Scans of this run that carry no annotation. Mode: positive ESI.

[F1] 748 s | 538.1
top (50-100%): 282.6. high (20-50%): 538.1 299.6 283.6 281.6. mid (5-20%): 300.6 173.5.

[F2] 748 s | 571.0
top (50-100%): 227.4. mid (5-20%): 571.0 553.9 371.6 228.4 133.2 89.1. low (0-5%): 554.9 177.3.

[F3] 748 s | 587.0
top (50-100%): 570.0 133.2 89.1. high (20-50%): 587.0 571.0 177.3. mid (5-20%): 415.7 371.6 287.5 243.5 221.4 173.5 173.5 117.2 97.2 90.2 87.1 85.2. low (0-5%): 555.3 530.7 480.5 365.8 199.9 134.2 131.2 126.0.

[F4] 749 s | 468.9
top (50-100%): 283.5 133.2 89.1. high (20-50%): 451.8. mid (5-20%): 468.9 284.5 239.4 195.3 177.3 71.2. low (0-5%): 452.8 173.5 173.5 151.2 134.2 90.2 87.1 85.2.

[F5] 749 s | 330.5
top (50-100%): 91.1. mid (5-20%): 330.5 308.2 238.3 181.3 173.5 173.5. low (0-5%): 285.2 279.9 254.5 211.6 187.8 140.1 139.0 117.6 117.4 116.8 96.9 92.1 91.9 91.2 66.6.

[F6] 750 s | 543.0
top (50-100%): 133.2 89.1. high (20-50%): 543.0 526.9 525.9 177.3 173.5. mid (5-20%): 371.6 327.5 287.5 243.5 134.2 130.2 85.2 71.2. low (0-5%): 492.1 481.9 464.3 441.4 430.7 354.0 328.5 294.2 146.9 90.2 87.1 73.1.

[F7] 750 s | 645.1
top (50-100%): 645.1 459.7 133.2 89.1. high (20-50%): 177.3 173.5. mid (5-20%): 460.7 415.7 354.8 334.5 265.6 230.2 173.6 134.2 87.1. low (0-5%): 355.7 128.8 121.8 97.8.

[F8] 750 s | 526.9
top (50-100%): 227.4. mid (5-20%): 509.9 327.5 228.4 133.2 89.1. low (0-5%): 527.0 526.9 510.9 328.5 177.3.

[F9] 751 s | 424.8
top (50-100%): 239.4 133.2 89.1. high (20-50%): 407.7. mid (5-20%): 240.4 195.3 177.3 173.5 151.2 85.2 71.2. low (0-5%): 424.8 424.6 408.7 134.2 111.2 104.8 90.2.

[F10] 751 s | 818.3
top (50-100%): 593.1 592.1. high (20-50%): 818.3 173.5. mid (5-20%): 579.9 353.6. low (0-5%): 628.3 580.9 480.5 354.6 310.6 294.8 220.9 210.5 184.8 142.6.

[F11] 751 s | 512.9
top (50-100%): 327.5 133.2 89.1. high (20-50%): 328.5. mid (5-20%): 512.9 496.9 495.9 283.5 239.4 221.4 177.3 173.5 134.2. low (0-5%): 335.9 333.9 227.4 193.9 173.6 154.1 146.8 115.9 107.1 90.2 90.0 87.1 85.2 71.2.

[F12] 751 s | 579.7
top (50-100%): 476.5 475.5 190.3 167.2 114.2. high (20-50%): 564.6 563.6 493.5 419.4 359.4 149.2 91.1. mid (5-20%): 494.5 420.4 360.4 355.4 337.8 300.4 299.4 239.3 225.3 202.7 173.5 150.9 142.5 140.5 116.2 107.1 104.0 94.2 90.7 81.5 79.4 77.3.

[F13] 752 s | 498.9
top (50-100%): 481.9 133.2 89.1. high (20-50%): 482.9 327.5. mid (5-20%): 498.9 287.5 283.5 243.5 221.4 177.3 173.5 130.2 85.2 71.2. low (0-5%): 481.9 393.7 195.3 134.2 117.2 99.2 91.1.

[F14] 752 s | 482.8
top (50-100%): 227.4. high (20-50%): 283.5. mid (5-20%): 465.8 228.4 133.2 89.1. low (0-5%): 284.5 177.3.

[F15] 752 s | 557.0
top (50-100%): 371.6 133.2 89.1. high (20-50%): 557.0 372.6 177.3 173.5. mid (5-20%): 540.0 327.5 283.5 279.4 173.5 134.2 130.2. low (0-5%): 541.0 338.2 274.1 227.4 206.8 204.1 131.2 90.2 87.1 87.0 85.0.

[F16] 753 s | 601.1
top (50-100%): 415.7 133.2 89.1. high (20-50%): 601.1 177.3. mid (5-20%): 561.1 560.1 416.7 371.6 283.5 221.4 173.5 134.2. low (0-5%): 584.0 513.9 511.8 399.2 384.2 375.1 363.9 354.1 243.4 227.4 179.1 173.6 131.2 130.2 90.2 88.5 87.1.

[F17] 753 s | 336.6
top (50-100%): 151.2 89.1. high (20-50%): 319.6 85.2 71.2. mid (5-20%): 320.6 210.4 173.5 152.3 133.2 130.2 107.2. low (0-5%): 302.0 247.7 161.3 159.1 109.2 95.0 90.2 76.0 69.1 62.1.

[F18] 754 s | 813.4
top (50-100%): 313.6. high (20-50%): 553.1 552.1 314.6. mid (5-20%): 540.8 539.8 239.5. low (0-5%): 466.7 465.7 191.2 123.2 109.2 95.2.

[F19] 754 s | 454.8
top (50-100%): 437.8 133.2 89.1. high (20-50%): 438.8 283.5 177.3 173.5 85.2 71.2. mid (5-20%): 454.8 287.5 243.5 239.4 130.2. low (0-5%): 393.7 345.6 195.3 117.2 99.2 73.1.

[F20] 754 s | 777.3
top (50-100%): 777.3 591.9 133.2 89.1. high (20-50%): 593.0 177.3 173.5. mid (5-20%): 547.9 221.4 175.3 173.5 131.2 87.1. low (0-5%): 702.6 637.7 485.4 376.8 353.6 332.0 323.9 294.9 252.5 178.1 173.5 156.3 134.2 130.2 123.9 103.0 100.9 90.2.

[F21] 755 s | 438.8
top (50-100%): 239.4 227.4. high (20-50%): 133.2 89.1. mid (5-20%): 240.4 228.4 177.3 173.5. low (0-5%): 421.8 421.7 221.3 195.3 173.5 151.2 134.2 130.2 87.1 71.2.

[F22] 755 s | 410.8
top (50-100%): 393.7 133.2 89.1. high (20-50%): 394.7 239.4 85.2 71.2. mid (5-20%): 243.5 195.3 177.3 173.5 151.2 130.2 73.1. low (0-5%): 410.9 327.4 287.5 240.4 134.2 117.2.

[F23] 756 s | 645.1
top (50-100%): 459.7 133.2 89.1. high (20-50%): 645.1 177.3. mid (5-20%): 460.7 415.7 221.4 173.5 134.2 90.2 87.1. low (0-5%): 628.1 485.2 418.0 371.6 356.9 353.6 309.5 283.5 265.4 244.7 239.4 214.1 155.8 146.9 146.9 146.8 146.6 131.2 118.1 86.1.

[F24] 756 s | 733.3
top (50-100%): 733.3 547.9 133.2 89.1. high (20-50%): 548.9 177.3. mid (5-20%): 221.4 134.2 131.2 130.2 87.1. low (0-5%): 716.2 503.8 327.5 309.5 283.5 178.3 175.3 173.5 90.2.

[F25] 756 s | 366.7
top (50-100%): 349.6 195.3 89.1. high (20-50%): 133.2 71.2. mid (5-20%): 350.6 177.3 173.5 151.2 130.2 85.2. low (0-5%): 243.5 196.3 107.2 99.2 90.2.

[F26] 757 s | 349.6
top (50-100%): 89.1. high (20-50%): 195.3 151.2 133.2 71.2. mid (5-20%): 349.6 227.4 177.3 173.5 85.2. low (0-5%): 243.5 173.5 107.2 90.2 83.2 73.1.

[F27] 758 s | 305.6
top (50-100%): 89.1. high (20-50%): 151.2 85.2 71.2. mid (5-20%): 133.2 130.2 107.2. low (0-5%): 305.6 305.6 173.5 173.5 97.2 91.1 90.2 83.2 73.1.

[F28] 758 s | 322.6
top (50-100%): 151.2 89.1. high (20-50%): 305.6 133.2 85.2 71.2. mid (5-20%): 300.4 299.4 281.3 210.4 173.5. low (0-5%): 322.6 306.6 283.3 282.3 265.3 243.5 173.5 152.3 151.4 130.2 107.2.

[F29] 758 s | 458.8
top (50-100%): 441.8 315.5 89.1. high (20-50%): 316.5 165.3 133.2 121.2 71.2. mid (5-20%): 458.8 442.8 394.9 309.9 292.9 291.5 247.4 239.8 239.0 227.4 209.3 177.3 173.5 170.0 146.9 146.8 135.4 109.2 93.0 85.2 76.9 76.0.

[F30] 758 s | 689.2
top (50-100%): 503.8 133.2 89.1. high (20-50%): 689.2 504.8 177.3. mid (5-20%): 221.4 134.2 130.2 87.1. low (0-5%): 672.2 459.7 415.7 309.5 283.5 178.3 175.3 173.5 131.2 90.2.

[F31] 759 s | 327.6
top (50-100%): 327.6. high (20-50%): 327.7. mid (5-20%): 327.5 310.6 282.6 173.5. low (0-5%): 323.2 320.2 320.2 162.3 152.9 145.4 114.2 95.2 82.5 81.8 77.5 72.0 66.0 60.5 59.6 59.2.

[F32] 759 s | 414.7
top (50-100%): 271.4. high (20-50%): 397.7 165.3 121.2 89.1 71.2. mid (5-20%): 374.7 355.4 272.4 220.4 209.3 189.8 187.9 175.2 173.5 147.2 142.1 133.2 129.7 91.1 90.7 85.2 76.4 74.8.

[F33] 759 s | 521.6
top (50-100%): 299.4 225.3 223.3. high (20-50%): 300.4 224.3 173.5. mid (5-20%): 503.6 322.4 264.4 227.2 226.3. low (0-5%): 475.8 419.4 361.7 341.5 323.4 297.4 281.3 250.0 239.3 227.0 199.3 190.3 188.1 173.5 167.2 146.7 130.1 124.3 114.0 110.5 109.1 85.8 85.4 81.1 71.8.

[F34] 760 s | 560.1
top (50-100%): 560.1. high (20-50%): 173.5. low (0-5%): 382.6 357.4 303.1 268.1 173.5 162.0 133.2 129.6 120.1 115.8 96.6 89.1 76.0.

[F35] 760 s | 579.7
top (50-100%): 475.5 190.3 167.2 114.2 91.1. high (20-50%): 564.6 563.6 493.5 476.5 419.4 359.4 239.3 149.2. mid (5-20%): 494.5 460.4 459.4 442.5 420.4 401.4 382.4 360.4 300.4 299.4 225.3 173.5 173.5 168.2 115.2. low (0-5%): 579.7 332.9 284.3 191.3 164.9 133.2 115.2 89.1.

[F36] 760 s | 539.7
top (50-100%): 355.4 299.4 223.3. high (20-50%): 356.4 300.4 285.3 283.6 281.3 225.3. mid (5-20%): 429.5 373.4 371.5 327.5 322.4 300.6 297.4 286.3 284.6 282.6 282.3 227.2 226.3 224.3 173.5 173.5 133.2 114.2 73.1. low (0-5%): 530.4 400.8 281.6 174.3 156.8 149.2 146.2 91.1.

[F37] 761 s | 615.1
top (50-100%): 615.1 415.7 133.2 89.1. high (20-50%): 177.3 173.5. mid (5-20%): 599.1 598.1 563.6 475.5 419.4 416.7 415.4 359.4 221.4 173.5 173.3 149.2 134.2 87.1 85.2. low (0-5%): 387.8 366.9 327.5 309.5 283.7 234.1 133.9 130.2 117.2 115.2 91.1.

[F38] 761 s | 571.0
top (50-100%): 371.6 133.2 89.1. high (20-50%): 571.0 372.6 177.3. mid (5-20%): 554.0 327.5 283.5 173.5 134.2 130.2 87.1. low (0-5%): 571.0 555.0 438.0 333.3 304.0 221.4 190.2 178.3 173.5 93.4 90.2.

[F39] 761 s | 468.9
top (50-100%): 284.5 283.5 133.2 89.1. high (20-50%): 177.3. mid (5-20%): 452.8 285.5 239.4 228.0 195.3 178.3 173.5 134.2 130.1 90.2 71.2. low (0-5%): 459.3 453.8 420.0 266.2 183.3 152.1 146.8 115.0 85.2 83.1 68.9.

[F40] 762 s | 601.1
top (50-100%): 415.7 133.2 89.1. high (20-50%): 601.1 416.7 177.3. mid (5-20%): 371.6 327.5 221.4 173.5 130.2 87.1. low (0-5%): 584.0 283.5 239.4 178.3 134.2 131.2 90.2.

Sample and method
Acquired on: Orbitrap ID-X
Study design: Interlaboratory comparison of LC-MS analysis of marine dissolved organic matter and algal extracts. Samples include algal extracts (A), a mixture (M), and dilutions/mixtures thereof, with blanks and QC mixes measured in triplicate in positive mode.
Method: Orbitrap ID-X, positive mode, MS2
Run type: blank
Data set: DOM Interlab-LCMS 2021 - lab13
Repository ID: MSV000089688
